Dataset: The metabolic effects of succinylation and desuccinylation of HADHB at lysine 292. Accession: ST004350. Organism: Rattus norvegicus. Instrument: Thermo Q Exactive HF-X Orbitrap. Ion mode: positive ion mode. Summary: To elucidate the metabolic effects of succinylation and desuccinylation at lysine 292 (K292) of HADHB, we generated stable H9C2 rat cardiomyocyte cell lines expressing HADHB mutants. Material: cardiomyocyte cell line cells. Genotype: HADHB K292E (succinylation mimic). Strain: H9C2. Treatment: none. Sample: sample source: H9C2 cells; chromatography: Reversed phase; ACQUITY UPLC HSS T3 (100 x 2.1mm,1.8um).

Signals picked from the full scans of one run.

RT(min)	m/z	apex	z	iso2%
1.34	454.183	1.4e6	-	-
1.34	266.794	1.2e6	-	-
1.34	115.039	1.2e6	-	-
1.34	96.045	9.8e5	-	-
1.35	86.061	8.5e6	-	-
1.35	217.154	5.1e6	-	-
1.35	364.872	4.3e6	3	-
1.35	110.060	2.4e6	-	-
1.35	171.138	1.3e6	-	-
1.35	248.106	1.2e6	-	-
1.35	219.174	1.2e6	-	-
1.35	180.118	1.1e6	-	-
1.35	335.280	9.0e5	-	-
1.35	181.122	8.4e5	-	-
1.37	208.113	6.7e6	1	-
1.37	203.082	6.2e6	-	-
1.37	172.957	5.2e6	-	-
1.37	271.092	5.0e6	-	-
1.37	126.022	2.8e6	-	-
1.37	405.010	2.1e6	-	-
1.37	519.136	2.0e6	1	-
1.37	225.117	1.7e6	-	-
1.37	262.165	1.7e6	-	-
1.37	247.129	1.4e6	-	-
1.37	166.066	1.4e6	-	-
1.37	127.051	1.3e6	-	-
1.37	110.027	1.1e6	-	-
1.37	621.939	1.1e6	-	-
1.37	206.040	9.9e5	-	-
1.37	112.022	9.7e5	-	-
1.37	167.998	8.2e5	-	-
1.37	357.260	7.7e5	-	-
1.37	113.017	7.2e5	-	-
1.38	227.126	9.8e6	1	-
1.38	189.123	7.7e6	-	-
1.38	311.124	1.9e6	-	-
1.38	106.050	1.9e6	-	-
1.38	129.054	1.8e6	-	-
1.38	291.907	1.6e6	-	-
1.38	198.020	1.5e6	-	-
